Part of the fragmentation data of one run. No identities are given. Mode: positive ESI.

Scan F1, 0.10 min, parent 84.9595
56.9650 , 1.00
71.9518 , 0.16
84.9596 , 0.26

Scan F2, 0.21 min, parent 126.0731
56.9651 , 1.00
71.9519 , 0.12
84.9596 , 0.76
93.0366 , 0.11
102.9702 , 0.30
120.9807 , 0.20

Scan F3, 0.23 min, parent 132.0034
53.0025 , 0.09
55.9347 , 0.94
56.9651 , 0.09
62.9293 , 0.14
71.9293 , 0.30
72.9371 , 0.81
86.0961 , 0.12
88.0215 , 0.15
90.9031 , 0.15
90.9476 , 0.99
97.0076 , 1.00
99.0032 , 0.33
107.9504 , 0.13
108.9582 , 0.58
113.9636 , 0.23
122.0191 , 0.66
125.9610 , 0.36

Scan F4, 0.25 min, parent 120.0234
56.9651 , 0.14
84.9596 , 0.04
91.0543 , 0.05
97.0075 , 1.00
120.0237 , 0.36

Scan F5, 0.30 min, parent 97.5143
55.0545 , 0.06
55.9347 , 1.00
56.9425 , 0.16
56.9651 , 0.88
72.9371 , 0.96
87.0039 , 0.08
90.9478 , 0.47

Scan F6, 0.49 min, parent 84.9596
56.9651 , 1.00
71.9520 , 0.17
84.9596 , 0.33

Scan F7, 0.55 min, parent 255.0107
51.0233 , 0.06
55.9347 , 0.07
56.9651 , 1.00
73.9913 , 0.09
74.9753 , 0.06
95.0491 , 0.05
158.0266 , 0.05
213.9845 , 0.05
231.9948 , 0.56
250.0056 , 0.62
251.0079 , 0.04
255.0112 , 0.06

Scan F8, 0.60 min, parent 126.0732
56.9651 , 1.00
71.9519 , 0.14
84.9596 , 0.81
93.0366 , 0.14
102.9702 , 0.34
120.9808 , 0.19

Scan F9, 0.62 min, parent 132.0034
53.0025 , 0.07
55.9347 , 0.68
56.9651 , 0.08
62.9292 , 0.08
71.9293 , 0.24
72.9371 , 0.32
78.9969 , 0.09
86.0963 , 0.09
88.0215 , 0.20
90.9032 , 0.11
90.9476 , 0.84
93.0365 , 0.06
97.0076 , 1.00
99.0032 , 0.38
107.9504 , 0.12
108.9582 , 0.75
113.9636 , 0.22
122.0192 , 0.62
125.9610 , 0.31
126.9244 , 0.07

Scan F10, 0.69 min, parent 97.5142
55.9347 , 1.00
56.9425 , 0.09
56.9651 , 0.72
70.9418 , 0.05
72.9371 , 1.00
87.0039 , 0.18
90.9476 , 0.41
94.1102 , 0.05
96.0094 , 0.05

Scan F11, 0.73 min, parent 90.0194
55.9346 , 0.19
56.9651 , 1.00
72.9372 , 0.15

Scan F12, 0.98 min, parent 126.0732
56.9651 , 1.00
71.9519 , 0.13
84.9596 , 0.83
93.0366 , 0.17
102.9702 , 0.32
120.9808 , 0.18

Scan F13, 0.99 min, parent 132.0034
53.0025 , 0.04
55.9347 , 0.74
56.9650 , 0.07
62.9293 , 0.11
71.9294 , 0.23
72.9371 , 0.32
72.9981 , 0.04
78.9970 , 0.07
86.0963 , 0.12
88.0215 , 0.19
90.9032 , 0.11
90.9476 , 0.81
93.0365 , 0.06
97.0076 , 1.00
99.0032 , 0.34
107.9504 , 0.13
108.9582 , 0.69
113.9636 , 0.22
122.0191 , 0.56
125.9610 , 0.25

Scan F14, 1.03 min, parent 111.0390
53.9394 , 0.10
55.9347 , 0.23
56.9650 , 0.24
69.0702 , 0.05
70.9419 , 0.15
72.9371 , 0.21
86.9928 , 0.06
87.0041 , 0.08
88.9524 , 0.18
90.9478 , 0.06
94.0649 , 0.05
100.0243 , 0.52
102.0218 , 0.08
105.0033 , 1.00
106.0043 , 0.21
107.0007 , 0.21

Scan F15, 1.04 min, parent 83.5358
58.9981 , 0.39
59.9989 , 0.08
60.0217 , 0.06
60.9577 , 0.10
60.9956 , 0.10
61.0645 , 0.05
71.0291 , 1.00
72.0279 , 0.38
77.0084 , 0.37
79.0059 , 0.09
80.0343 , 0.49

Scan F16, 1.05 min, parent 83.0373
56.9650 , 0.09
58.9980 , 0.53
59.9990 , 0.08
60.0219 , 0.05
60.9956 , 0.09
71.0291 , 1.00
72.0277 , 0.38
77.0082 , 0.39
78.0092 , 0.05
79.0059 , 0.05
80.0343 , 0.64
81.0332 , 0.07

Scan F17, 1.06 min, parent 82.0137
56.9651 , 1.00
58.9980 , 0.26
71.0291 , 0.42
77.0085 , 0.05
80.0344 , 0.19

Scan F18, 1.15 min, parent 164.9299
56.9650 , 0.14
57.0704 , 0.03
62.9819 , 0.67
164.9301 , 1.00

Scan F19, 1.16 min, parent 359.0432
62.9819 , 0.14
91.9228 , 0.01
96.9217 , 0.14
112.8955 , 0.02
114.8929 , 0.03
132.0031 , 0.09
138.0528 , 0.01
146.0186 , 0.03
199.9904 , 0.09
204.0244 , 0.07
226.0053 , 0.01
232.8964 , 0.05
255.0327 , 0.04
257.0480 , 0.03
269.0484 , 0.22
287.0586 , 0.03
301.0381 , 0.05
359.0434 , 1.00

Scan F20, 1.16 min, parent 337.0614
62.9819 , 0.05
80.9478 , 0.09
82.9449 , 0.05
90.9764 , 0.01
96.9218 , 0.02
103.9844 , 0.01
132.0031 , 0.16
134.0202 , 0.01
138.0526 , 0.04
146.0191 , 0.06
160.0344 , 0.02
164.0298 , 0.01
175.0454 , 0.05
178.0084 , 0.02
203.0763 , 0.03
204.0243 , 0.08
213.2582 , 0.01
217.0566 , 0.01
218.9197 , 0.02
261.0457 , 0.02
279.0571 , 0.05
337.0615 , 1.00

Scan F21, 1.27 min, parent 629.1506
315.0795 , 0.16
337.0614 , 1.00
338.0644 , 0.08
629.1516 , 0.27

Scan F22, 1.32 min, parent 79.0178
56.9650 , 1.00
61.0109 , 0.10
63.9979 , 0.44
67.5099 , 0.04
76.5153 , 0.05
79.0212 , 0.46

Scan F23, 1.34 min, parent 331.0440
56.9651 , 1.00
71.9517 , 0.04
72.0807 , 0.04
118.0859 , 0.04
243.0652 , 0.08
287.0550 , 0.17
305.0656 , 0.08
331.0488 , 0.62

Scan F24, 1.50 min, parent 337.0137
63.9424 , 0.54
64.9426 , 0.05
80.9451 , 0.35
98.9559 , 0.05
116.9661 , 1.00
132.0029 , 0.07
141.9978 , 0.15
156.0137 , 0.05
197.0764 , 0.18
215.0871 , 0.23
267.0446 , 0.20
279.0563 , 0.04
311.0346 , 0.32
337.0186 , 0.06

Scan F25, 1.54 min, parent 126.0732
56.9651 , 1.00
71.9519 , 0.11
84.9596 , 0.68
93.0366 , 0.15
102.9702 , 0.35
120.9807 , 0.25

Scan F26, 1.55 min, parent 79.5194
56.9651 , 1.00
63.9980 , 0.12

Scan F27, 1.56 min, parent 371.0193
63.9425 , 0.37
80.9449 , 0.41
98.9555 , 0.06
116.9662 , 1.00
168.8548 , 0.07
175.9251 , 0.06
197.0765 , 0.14
215.0866 , 0.22
224.7415 , 0.06
267.0456 , 0.09
311.0357 , 0.09
337.0143 , 0.25
355.0249 , 0.30
371.0211 , 0.14

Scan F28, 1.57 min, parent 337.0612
56.0498 , 0.04
58.0654 , 0.05
63.9425 , 0.57
80.9449 , 0.35
98.9558 , 0.04
116.9661 , 1.00
141.9976 , 0.19
156.0132 , 0.05
195.0248 , 0.04
197.0763 , 0.19
215.0866 , 0.26
267.0457 , 0.17
293.0226 , 0.10
311.0352 , 0.40
337.0615 , 0.33

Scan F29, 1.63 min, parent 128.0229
55.0545 , 0.10
55.9347 , 0.14
56.9651 , 1.00

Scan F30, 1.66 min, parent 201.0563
56.9651 , 1.00
97.0076 , 0.16
128.9859 , 0.06
133.0075 , 0.05
146.9962 , 0.46
148.0183 , 0.05
161.0022 , 0.05
165.0071 , 0.19

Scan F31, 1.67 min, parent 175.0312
56.9651 , 1.00
71.9519 , 0.05
84.9597 , 0.30
97.0076 , 0.10
100.9909 , 0.08
102.9702 , 0.10
119.0015 , 0.14
120.9809 , 0.06
146.9963 , 0.05
153.0135 , 0.06
165.0070 , 0.13

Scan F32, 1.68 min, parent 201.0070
56.9651 , 1.00
71.9519 , 0.04
128.9857 , 0.14
146.9964 , 0.60
165.0069 , 0.18
173.0116 , 0.08
183.0179 , 0.04

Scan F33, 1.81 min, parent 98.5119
55.9347 , 1.00
56.9423 , 0.11
56.9651 , 0.73
72.9372 , 0.82
77.0561 , 0.07
90.9475 , 0.38

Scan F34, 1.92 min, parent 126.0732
56.9651 , 1.00
71.9519 , 0.12
84.9596 , 0.79
93.0366 , 0.23
102.9702 , 0.34
120.9808 , 0.24

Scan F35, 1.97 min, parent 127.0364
55.0546 , 0.09
56.9651 , 1.00
71.9520 , 0.08
84.9597 , 0.64
93.0367 , 0.32
102.9702 , 0.27
120.9808 , 0.16

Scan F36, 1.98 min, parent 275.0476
56.9651 , 0.15
61.0399 , 0.09
62.9819 , 0.15
149.0185 , 1.00
275.0477 , 0.07

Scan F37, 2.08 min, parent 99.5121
55.9347 , 1.00
56.9651 , 0.66
72.9372 , 0.89
90.9476 , 0.20
96.1088 , 0.18

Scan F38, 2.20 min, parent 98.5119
55.9347 , 0.51
56.9651 , 1.00
72.9371 , 0.75
78.0164 , 0.07
87.0042 , 0.10
90.9478 , 0.31
91.9247 , 0.09

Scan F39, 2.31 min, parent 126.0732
56.9651 , 1.00
71.9518 , 0.10
84.9597 , 0.81
93.0366 , 0.21
102.9703 , 0.30
120.9808 , 0.19

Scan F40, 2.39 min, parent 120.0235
56.9652 , 0.21
65.0388 , 0.05
78.9970 , 0.06
91.0544 , 0.06
95.0492 , 0.04
97.0076 , 1.00
120.0235 , 0.47

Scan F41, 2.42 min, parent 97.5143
55.9346 , 0.74
56.9426 , 0.06
56.9651 , 1.00
70.9418 , 0.05
72.9371 , 0.63
87.0039 , 0.21
90.9476 , 0.35

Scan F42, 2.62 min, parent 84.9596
56.9651 , 1.00
71.9520 , 0.15
84.9596 , 0.28

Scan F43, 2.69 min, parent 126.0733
56.9651 , 1.00
58.0654 , 0.05
71.9520 , 0.13
84.9597 , 0.88
93.0366 , 0.25
102.9702 , 0.31
120.9807 , 0.17

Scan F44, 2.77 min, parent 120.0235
56.9652 , 0.24
91.0542 , 0.15
97.0076 , 1.00
120.0234 , 0.38

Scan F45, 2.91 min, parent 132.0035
55.9347 , 0.72
56.9650 , 0.08
71.9293 , 0.28
72.9371 , 1.00
86.0964 , 0.50
88.0213 , 0.09
90.9035 , 0.14
90.9476 , 0.72
93.0367 , 0.04
97.0075 , 0.86
99.0033 , 0.40
107.9500 , 0.07
108.9582 , 0.10
113.9635 , 0.16
122.0191 , 0.56
125.9612 , 0.15

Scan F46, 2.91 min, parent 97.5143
55.9347 , 0.65
56.9651 , 1.00
72.9371 , 0.56
87.0041 , 0.17
90.9476 , 0.29

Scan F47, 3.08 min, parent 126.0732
56.9650 , 1.00
71.9519 , 0.14
84.9596 , 0.89
93.0366 , 0.22
102.9702 , 0.32
120.9807 , 0.20

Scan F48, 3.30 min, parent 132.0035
55.9347 , 0.89
56.9651 , 0.19
71.9293 , 0.26
72.9371 , 0.85
86.0964 , 0.40
88.0216 , 0.09
90.9034 , 0.16
90.9476 , 0.90
97.0076 , 1.00
99.0032 , 0.38
108.9582 , 0.19
113.9636 , 0.24
122.0193 , 0.57
125.9612 , 0.18

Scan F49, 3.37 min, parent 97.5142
55.9347 , 0.71
56.9425 , 0.05
56.9650 , 1.00
72.9371 , 0.62
87.0039 , 0.16
90.9477 , 0.32

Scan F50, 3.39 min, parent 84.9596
56.9651 , 1.00
71.9520 , 0.17
84.9598 , 0.33

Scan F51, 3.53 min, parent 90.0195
55.9347 , 0.21
56.9651 , 1.00
72.9372 , 0.16

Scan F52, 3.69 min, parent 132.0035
55.9347 , 0.47
56.9652 , 0.19
71.9295 , 0.17
72.9371 , 1.00
86.0964 , 0.34
88.0217 , 0.18
90.9033 , 0.15
90.9477 , 0.67
93.0368 , 0.04
97.0076 , 0.79
99.0033 , 0.22
107.9500 , 0.05
108.9584 , 0.18
113.9637 , 0.19
122.0190 , 0.57
125.9609 , 0.15

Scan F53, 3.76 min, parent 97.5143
55.9347 , 0.46
56.9651 , 1.00
72.9371 , 0.43
87.0040 , 0.13
90.9477 , 0.30

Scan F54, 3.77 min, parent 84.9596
56.9651 , 1.00
71.9519 , 0.12
84.9597 , 0.29

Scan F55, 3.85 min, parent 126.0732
56.9651 , 1.00
71.9519 , 0.12
84.9597 , 0.95
93.0366 , 0.33
102.9703 , 0.33
120.9808 , 0.21

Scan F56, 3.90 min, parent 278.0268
56.9651 , 1.00
63.0024 , 0.05
63.9270 , 0.05
74.9972 , 0.06
75.0019 , 0.05
107.1241 , 0.06
169.8122 , 0.06
231.9946 , 0.46
236.0708 , 0.43
250.0056 , 0.62
255.0112 , 0.07
271.9373 , 0.06
274.0641 , 0.06

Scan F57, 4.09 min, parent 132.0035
53.0026 , 0.04
55.9347 , 0.45
56.9651 , 0.22
71.9293 , 0.19
72.9372 , 0.73
78.9967 , 0.06
86.0963 , 0.32
88.0216 , 0.07
90.9031 , 0.15
90.9477 , 0.60
97.0076 , 1.00
99.0031 , 0.32
107.9505 , 0.06
108.9582 , 0.21
113.0264 , 0.04
113.9637 , 0.20
122.0192 , 0.48
125.9611 , 0.18

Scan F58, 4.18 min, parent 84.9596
53.0025 , 0.06
56.9651 , 1.00
71.9520 , 0.12
84.9595 , 0.23

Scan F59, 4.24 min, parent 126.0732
56.9651 , 1.00
71.9519 , 0.13
75.0260 , 0.04
84.9597 , 0.98
93.0366 , 0.38
102.9702 , 0.30
120.9808 , 0.18

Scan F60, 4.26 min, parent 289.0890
54.0031 , 0.02
61.0487 , 0.02
90.9766 , 0.11
91.9231 , 0.03
220.9344 , 0.03
272.2021 , 0.03
289.0891 , 1.00

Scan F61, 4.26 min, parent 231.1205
50.0156 , 0.04
51.0234 , 0.04
55.9348 , 0.06
56.9651 , 0.50
84.9596 , 0.06
231.1201 , 1.00

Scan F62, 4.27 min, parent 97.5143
55.9347 , 0.47
56.9651 , 1.00
72.9371 , 0.49
87.0041 , 0.09
90.9478 , 0.22

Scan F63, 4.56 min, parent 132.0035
55.9346 , 0.43
56.9651 , 0.34
66.0800 , 0.05
71.9293 , 0.07
72.9371 , 0.99
86.0964 , 0.27
88.0214 , 0.08
90.9031 , 0.05
90.9478 , 0.54
93.0365 , 0.07
97.0077 , 1.00
99.0031 , 0.40
107.9506 , 0.08
108.9582 , 0.20
113.9637 , 0.19
122.0194 , 0.66
125.9607 , 0.21

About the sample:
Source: Homo sapiens
MS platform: Q Exactive
Study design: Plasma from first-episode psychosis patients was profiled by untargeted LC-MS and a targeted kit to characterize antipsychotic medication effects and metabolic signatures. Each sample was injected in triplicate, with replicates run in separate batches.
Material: plasma
Clinical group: first episode psychosis
Data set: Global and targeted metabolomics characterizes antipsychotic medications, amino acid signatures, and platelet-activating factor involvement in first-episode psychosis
